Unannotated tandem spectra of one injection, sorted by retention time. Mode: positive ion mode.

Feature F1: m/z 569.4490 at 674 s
high (20-50%): [227.059,143.008,543.611,522.791,555.597,505.220,506.720,523.269,154.193,536.357,567.905,387.657,408.683,430.904,567.547]
top (50-100%): [431.122,363.106,159.040]

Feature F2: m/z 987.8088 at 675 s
low (0-5%): [457.473,571.661,431.124,315.309,848.960,246.049,847.955,459.536,227.062,519.532,570.392,316.943,569.332]
mid (5-20%): [443.513]
high (20-50%): [442.512,570.657]
top (50-100%): [441.508,569.654]

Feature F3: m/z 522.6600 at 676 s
high (20-50%): [512.509,143.009,445.423,482.511,492.715,506.697,362.972,353.360,184.975,407.440,520.745,284.045,321.022,383.166,511.761,181.909,516.125]
top (50-100%): [520.842]

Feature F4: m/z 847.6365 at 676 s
high (20-50%): [844.992,845.896,163.122,301.329,571.625,799.722,607.627,305.285,714.957,437.093,846.052,105.120,477.486]
top (50-100%): [545.568,543.553,608.594,607.582,546.570]

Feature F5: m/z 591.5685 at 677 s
high (20-50%): [193.106,589.667,117.127,187.235,161.206,164.996,321.013,216.212,159.193,127.172,113.149,147.182,499.691,139.138,559.603]
top (50-100%): [573.763,574.765,589.734]

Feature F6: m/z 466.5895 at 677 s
top (50-100%): [149.091]

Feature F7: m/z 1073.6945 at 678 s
low (0-5%): [796.858,838.171,520.486]
mid (5-20%): [940.041,363.099,523.856,659.676,941.060,525.088,569.658,524.856,1071.190,571.656,658.527,820.535,808.744]
top (50-100%): [938.035,939.046]

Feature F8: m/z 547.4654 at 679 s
mid (5-20%): [545.628,324.304,435.487,306.289,118.926,182.065,510.581,544.721,514.742,265.231,519.609,84.059,263.286,545.725,194.109]
high (20-50%): [323.305]
top (50-100%): [305.284,193.106]

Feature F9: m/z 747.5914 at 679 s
high (20-50%): [437.754,263.253,747.596,616.715,127.102,585.747,231.102,469.494,253.205,201.048,452.849]
top (50-100%): [710.726,709.725,711.731,745.849,745.935,495.548,227.053]

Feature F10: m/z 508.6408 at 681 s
high (20-50%): [360.816,493.678,179.125,335.321,227.056,472.015,506.812,337.307,316.309,312.947,307.041,311.312,415.298,505.654,289.920,334.942]
top (50-100%): [441.513,317.965]

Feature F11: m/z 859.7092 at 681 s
mid (5-20%): [438.715,439.719,797.911,443.516,111.138,315.306,441.394,431.123,311.273,228.203,438.780,524.540,789.893,324.843,790.880,857.908]
high (20-50%): [442.512]
top (50-100%): [441.508]

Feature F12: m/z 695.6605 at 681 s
high (20-50%): [263.250,466.757,290.039,692.789]
top (50-100%): [693.914,357.398,179.154,693.877,491.102,227.062,277.280,606.748,347.378,143.009,316.015,341.404,692.851,441.461]

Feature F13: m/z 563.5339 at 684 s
mid (5-20%): [561.792,227.062,109.150,561.655,545.613,106.131,230.162,45.932,135.147,91.100,454.651,285.022,560.615,99.129,472.662]
high (20-50%): [545.716,546.722]
top (50-100%): [335.418]

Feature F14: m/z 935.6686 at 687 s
mid (5-20%): [629.781,463.485,656.620,514.485]
high (20-50%): [606.579,504.491,934.043,932.123,561.524,522.839,593.584,592.585,535.499,474.471,504.410]
top (50-100%): [503.488,693.628,607.560]

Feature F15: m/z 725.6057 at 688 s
mid (5-20%): [564.745,707.860,107.138,708.837,545.718,453.506,564.360,327.385,461.513,497.545,647.793,687.774,147.150,560.262]
high (20-50%): [546.719,563.739]
top (50-100%): [685.763,686.768]

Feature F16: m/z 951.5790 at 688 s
mid (5-20%): [469.505,749.874,950.074,906.895,948.008,560.563,771.886,770.850,619.516,318.928,647.593,491.530,678.618,906.124]
high (20-50%): [905.890,769.853]
top (50-100%): [747.860,748.864]

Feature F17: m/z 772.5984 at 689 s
mid (5-20%): [183.152,95.131,303.080,227.065,339.412,521.581]
high (20-50%): [520.542,496.536,494.805,515.508,771.007,103.121,770.926,473.536]
top (50-100%): [495.530,497.544,498.551,519.539]

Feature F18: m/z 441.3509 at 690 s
mid (5-20%): [361.316,338.666,173.056,235.781,371.353,423.370]
top (50-100%): [439.716,438.715]

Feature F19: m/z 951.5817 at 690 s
mid (5-20%): [769.854,441.504,950.037,906.903,770.849,559.557,707.666,948.147,748.091,447.503,749.862,509.506,510.518,519.540]
high (20-50%): [905.898,469.503]
top (50-100%): [747.860,748.869]

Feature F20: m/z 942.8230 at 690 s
high (20-50%): [940.138,699.614,940.045,606.548,523.850,698.589,335.379,773.885,941.074,515.488,747.924,748.864,700.627,585.529,527.497]
top (50-100%): [522.844,939.049,537.481]

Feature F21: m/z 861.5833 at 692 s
high (20-50%): [858.060,585.538,605.531,859.482,749.874,443.515,757.039,848.660,588.691,259.199,606.514,584.519,271.109]
top (50-100%): [441.508,859.893,442.512,860.066,583.540]

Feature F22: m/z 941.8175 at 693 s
high (20-50%): [685.802,585.537,774.878,497.556,773.881,331.348,336.391,659.666,940.140,661.708,233.028]
top (50-100%): [939.035,522.849,629.784,335.375,940.031,523.854,938.027]

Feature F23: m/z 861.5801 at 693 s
high (20-50%): [606.528,584.531,860.068,65.020,319.376,637.784,769.110,131.072,315.301,758.919,289.130,323.350,480.549,447.484]
top (50-100%): [441.509,605.528,583.533,859.885]

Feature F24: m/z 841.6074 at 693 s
low (0-5%): [519.541,776.941,781.299,837.916,375.428,772.061,353.038]
mid (5-20%): [795.888,495.528,775.896,839.899,227.056,613.775,614.780,838.958,521.555]
high (20-50%): [774.894]
top (50-100%): [773.889]

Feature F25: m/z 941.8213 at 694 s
high (20-50%): [940.019,940.075,629.775,939.192,630.792,816.940,335.380,700.620,503.489,659.683,336.388,685.795]
top (50-100%): [773.890,522.844,939.042,774.892,938.058,699.608]

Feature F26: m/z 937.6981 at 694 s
mid (5-20%): [815.929,477.497,635.177]
high (20-50%): [522.849,774.903,699.608,936.125,694.627,693.617,520.491,629.784,643.493,514.489,335.385,847.974]
top (50-100%): [503.487,936.007,773.896]

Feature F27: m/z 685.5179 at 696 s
top (50-100%): [683.761,682.872,214.263,431.305,683.911,648.708,367.323,618.714,682.961,263.243,287.258,617.720,182.132,246.265,325.237,588.695,552.785,619.858]

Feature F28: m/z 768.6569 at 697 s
mid (5-20%): [765.870,520.548,567.158,457.653,439.952,611.753,110.152,589.780,520.345,109.080,455.527,533.511,583.230,590.774,163.143,765.984]
high (20-50%): [519.540]
top (50-100%): [495.530]

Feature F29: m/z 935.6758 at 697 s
mid (5-20%): [503.485,694.632,693.627,607.543,522.851,519.528,606.523,504.487,335.372,505.492,657.658,601.561,521.553,814.938,227.057]
high (20-50%): [801.924]
top (50-100%): [799.918,800.919]

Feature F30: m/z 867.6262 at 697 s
low (0-5%): [522.554,865.904,227.068,802.021,520.569,344.390,559.549,822.918,821.921,866.037]
mid (5-20%): [521.561,801.927,802.920,519.542,863.898,803.931]
top (50-100%): [799.917,800.921]

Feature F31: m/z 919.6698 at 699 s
high (20-50%): [677.623,564.544,565.536,901.982,536.502,504.489,537.511,531.493,832.951,833.958,659.598]
top (50-100%): [591.546,503.484,683.612,563.535,592.549,622.576,917.987]

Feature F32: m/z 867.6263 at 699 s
low (0-5%): [822.925,863.896,802.922,522.559,299.213,735.862,803.928,584.546,520.546,561.582,523.573,406.247]
mid (5-20%): [801.928,521.559,519.540,821.916]
high (20-50%): [800.920]
top (50-100%): [799.918]

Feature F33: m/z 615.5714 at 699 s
high (20-50%): [598.769,541.722,150.129,121.157,59.989,145.170,199.239,548.734,195.235,613.930,612.845,151.183,139.105,176.190,256.310,305.320]
top (50-100%): [597.776,335.416]

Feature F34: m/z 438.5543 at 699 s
top (50-100%): [141.061,367.400,277.261,275.841,371.343]

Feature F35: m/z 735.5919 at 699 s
mid (5-20%): [210.203,676.820,203.156,732.873,127.098,61.037,227.053,698.417,733.945]
high (20-50%): [507.536,494.805,470.508,665.781,699.833,243.198,667.776,664.795]
top (50-100%): [469.495]

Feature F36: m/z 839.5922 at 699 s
mid (5-20%): [227.058,776.941,495.522,519.534,835.856,835.960,149.191,836.876,159.039,300.228,615.781,445.503,687.720,301.357]
high (20-50%): [613.775,774.899,614.777]
top (50-100%): [773.887]

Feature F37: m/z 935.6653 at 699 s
mid (5-20%): [521.561,801.922,504.486,522.847,608.564,694.645,934.041,559.551,659.678,695.637,519.543,512.076,605.523,693.621,802.949]
high (20-50%): [800.923,503.484]
top (50-100%): [799.918]

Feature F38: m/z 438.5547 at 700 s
top (50-100%): [435.487,411.440,417.947,366.214,392.099,301.315,367.358,393.109,284.260,391.378,425.289]

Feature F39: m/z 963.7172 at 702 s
high (20-50%): [749.871,365.392,771.892,613.348,817.429,503.479,560.484,683.695,690.955,303.253,286.307]
top (50-100%): [659.672,707.701,441.498,660.685,961.149,520.484,962.176]

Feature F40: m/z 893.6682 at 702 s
mid (5-20%): [892.101,875.969,469.498,522.563,888.996,830.955,155.144,891.115,125.895,423.456,637.781,518.503,569.715,614.522,829.957]
high (20-50%): [892.015]
top (50-100%): [891.003,890.007]

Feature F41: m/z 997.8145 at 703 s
mid (5-20%): [495.806,494.810,949.991,928.011,994.197,911.943,948.998,583.532,863.894,637.535,685.607,908.957,454.995,929.886]
high (20-50%): [862.895,683.607,685.796]
top (50-100%): [861.887]

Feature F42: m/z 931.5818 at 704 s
mid (5-20%): [928.154,605.525,799.919,929.169,683.612,504.487,747.869]
high (20-50%): [863.897,930.007,503.489,928.994,583.530,685.620,684.618]
top (50-100%): [861.892,862.897,929.914,927.999]

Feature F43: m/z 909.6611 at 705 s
mid (5-20%): [661.610,577.550,664.632,521.499,908.017,905.003,494.799,516.492,517.500,592.547,593.554,633.525,539.489]
high (20-50%): [907.008,662.620,663.629,576.548]
top (50-100%): [906.005]

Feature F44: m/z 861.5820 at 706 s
mid (5-20%): [442.511,799.910,858.118,607.526,791.906,271.114,859.957,289.142,323.351,462.903,227.062,859.111,301.354]
high (20-50%): [605.525,584.534,441.509,606.532]
top (50-100%): [583.534]

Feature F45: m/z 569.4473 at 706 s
high (20-50%): [567.618,545.474,524.809,151.189,458.544,159.039,190.928,91.022,133.163,412.879,464.742,531.767,417.382,295.085,514.773]
top (50-100%): [363.099,227.061,530.780]

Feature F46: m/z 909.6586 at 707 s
mid (5-20%): [662.625,592.548,908.013,539.500]
high (20-50%): [773.889,663.626,576.545,664.626,533.504,578.545,593.552,494.803,577.551,517.495,460.437,532.496]
top (50-100%): [906.009,907.009]

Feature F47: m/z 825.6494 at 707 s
high (20-50%): [519.548,559.710,823.932,520.541,119.139,203.167,65.054,145.167,361.414,550.741,520.599,686.717,563.731,565.760,615.786,760.866]
top (50-100%): [547.589,548.592]

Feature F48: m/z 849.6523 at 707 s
mid (5-20%): [597.695,547.589,131.152,361.444,478.498,644.870,481.064,227.062,191.203,547.747,203.150,540.621]
high (20-50%): [546.577,847.059,363.099,521.510,607.566]
top (50-100%): [545.568]

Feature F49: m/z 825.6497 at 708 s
mid (5-20%): [227.057,823.937,809.638,822.975,185.129,759.927,821.292,109.082,824.114,753.651,755.767,203.156,495.378,151.135]
high (20-50%): [519.542,520.555,548.586]
top (50-100%): [547.583]

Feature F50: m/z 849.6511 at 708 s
mid (5-20%): [478.503,299.217,327.377,145.117,244.197,442.520,601.873,306.329,371.997,394.428,548.598,783.816,303.302,542.608,805.801]
high (20-50%): [546.574,607.565]
top (50-100%): [545.567]

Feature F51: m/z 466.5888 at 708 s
top (50-100%): [142.957,464.901,399.378,224.164,172.115,464.733,370.091,227.059]

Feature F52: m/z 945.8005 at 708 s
high (20-50%): [503.483,943.993,522.846,477.496,652.584,524.855,816.943]
top (50-100%): [534.515,942.992,593.550,944.145,943.168,441.508,594.571,942.157,621.582,773.898,622.565]

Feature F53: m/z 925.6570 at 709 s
low (0-5%): [682.605,537.483,605.523,893.944,543.792,685.616,581.488]
mid (5-20%): [683.608,684.615,597.537,923.021,862.895,907.969,863.904,539.499]
high (20-50%): [922.010,861.890]
top (50-100%): [923.975]

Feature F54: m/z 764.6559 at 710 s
mid (5-20%): [469.504,533.560,761.951,600.775,293.340,470.496,508.783,762.995,241.247,203.153,201.171,309.295,467.536,583.754,448.499,684.881]
high (20-50%): [762.888]
top (50-100%): [761.882]

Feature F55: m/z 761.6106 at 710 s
high (20-50%): [235.237,482.525,523.841,666.006,759.810,484.536,522.841,759.898,693.967,483.517,729.368,545.418,282.838,378.468,389.359,691.870]
top (50-100%): [469.498,533.559]

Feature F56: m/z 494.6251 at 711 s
high (20-50%): [317.950,457.849,458.241,159.039,162.094,302.931,215.042,218.972,369.685,431.189,492.749,470.273,489.982,493.014,426.197,472.010]
top (50-100%): [227.057,492.782]

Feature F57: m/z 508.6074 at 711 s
high (20-50%): [506.763,410.209,443.508,506.047,315.085,466.030,231.920,454.006,505.580]
top (50-100%): [441.507,124.872,506.881,392.856]

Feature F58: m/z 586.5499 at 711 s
top (50-100%): [584.952,518.724,247.256,383.185,391.968,454.430,584.638,559.833,583.694,488.449,498.675]

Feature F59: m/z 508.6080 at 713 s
top (50-100%): [371.348,506.812,470.036,491.817,280.819,505.559,68.050,441.516,442.509,506.544,424.661,216.970,226.031,339.164,505.474,505.662,233.959,481.688]

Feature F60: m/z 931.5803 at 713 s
mid (5-20%): [863.892,929.003,693.625,799.918,323.344,584.535,694.609,864.919,608.555,583.544,575.543,605.515,926.993]
high (20-50%): [929.907,927.988,503.484]
top (50-100%): [861.889,862.894]

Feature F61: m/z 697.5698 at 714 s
mid (5-20%): [137.175,281.329,499.124,127.102,203.144,677.860,612.085,633.759,648.746,274.133,450.707,475.559]
high (20-50%): [695.909,441.457,470.506,497.550,231.823]
top (50-100%): [469.500]

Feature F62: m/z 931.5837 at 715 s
mid (5-20%): [928.165,799.913,929.171,584.529,583.535,693.625,605.526,930.028,833.932,684.622,542.473]
high (20-50%): [927.994,863.901,503.483,864.903]
top (50-100%): [861.891,862.891,929.911]

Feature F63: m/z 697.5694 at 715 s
mid (5-20%): [178.198,185.129,367.441,443.461,223.014]
high (20-50%): [695.909,442.462,470.501,227.060,497.543,415.913,495.672,666.354,243.203,280.325,502.724]
top (50-100%): [469.501,441.456]

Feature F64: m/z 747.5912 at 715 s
high (20-50%): [153.114,680.782,201.165,383.465,716.813,335.417,467.522,741.055,472.546,744.419,337.358]
top (50-100%): [469.507,470.500,745.946,243.197,745.888,709.708,711.718]

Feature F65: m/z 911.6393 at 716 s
mid (5-20%): [494.800,908.966,574.493,558.486,635.530,908.010,775.892,571.513]
high (20-50%): [539.462,634.540,557.478,583.471,615.512,589.521,540.469,590.525]
top (50-100%): [633.536,909.985]

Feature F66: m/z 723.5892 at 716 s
high (20-50%): [686.767,721.917,685.761,721.817,721.859,720.899,176.123,469.552,286.256,535.664,454.675,480.966,541.624,442.454,685.980]
top (50-100%): [469.494,495.530,586.752]

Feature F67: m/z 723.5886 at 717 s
mid (5-20%): [203.147,496.532,719.848,441.455,721.922,97.072,587.779,625.984,127.095,295.355,310.867,451.425]
high (20-50%): [685.763,470.502,686.763,586.759]
top (50-100%): [469.502,495.531]

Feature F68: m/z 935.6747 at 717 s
high (20-50%): [519.493,694.616,799.904,934.124,934.062,694.654,523.859,933.924,608.570,864.878,882.948,518.472]
top (50-100%): [503.485,522.852,504.488,693.614,815.942,934.010]

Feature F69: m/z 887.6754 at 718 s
mid (5-20%): [534.475,871.953,610.531,551.490,575.545,872.959,466.752,515.494,562.492,459.436]
high (20-50%): [533.476,612.544,885.980,827.941,561.486]
top (50-100%): [593.524,611.542,594.525]

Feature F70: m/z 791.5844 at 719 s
mid (5-20%): [788.926,725.854,353.425,789.887,789.948,469.502,495.533,307.362,788.997,787.976,325.394,593.114,309.344,249.125,299.215]
high (20-50%): [563.728]
top (50-100%): [723.851,724.856]

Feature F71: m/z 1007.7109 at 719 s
mid (5-20%): [660.683,942.060,495.792,587.758,135.077,363.099,942.160,367.400,431.120,315.361,483.289,703.213,940.968,329.333,586.793,591.810]
top (50-100%): [940.053,941.054]

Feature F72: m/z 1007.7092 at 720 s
low (0-5%): [227.063,297.196,374.417,466.783,839.220,865.925,560.545,591.549]
mid (5-20%): [943.067,943.011,635.552,776.917,659.664,609.547,803.170]
high (20-50%): [942.055]
top (50-100%): [940.056,941.060]

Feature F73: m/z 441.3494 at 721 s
mid (5-20%): [369.276,305.118,274.760,363.123,401.203,437.758,363.096,306.326]
top (50-100%): [438.711,439.717]

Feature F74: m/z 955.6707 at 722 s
high (20-50%): [541.483,954.110,509.442,537.493,749.869,677.579,585.530,929.971,538.484,952.020,953.084]
top (50-100%): [571.503,573.551,573.513,540.466,627.564,557.484,462.457]

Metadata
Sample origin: Cyanobacteria
MS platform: maXis
Preparation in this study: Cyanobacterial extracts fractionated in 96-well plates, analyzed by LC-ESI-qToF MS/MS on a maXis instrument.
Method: LC-ESI-qToF MS/MS, maXis
Study: Cyanobacteria
Repository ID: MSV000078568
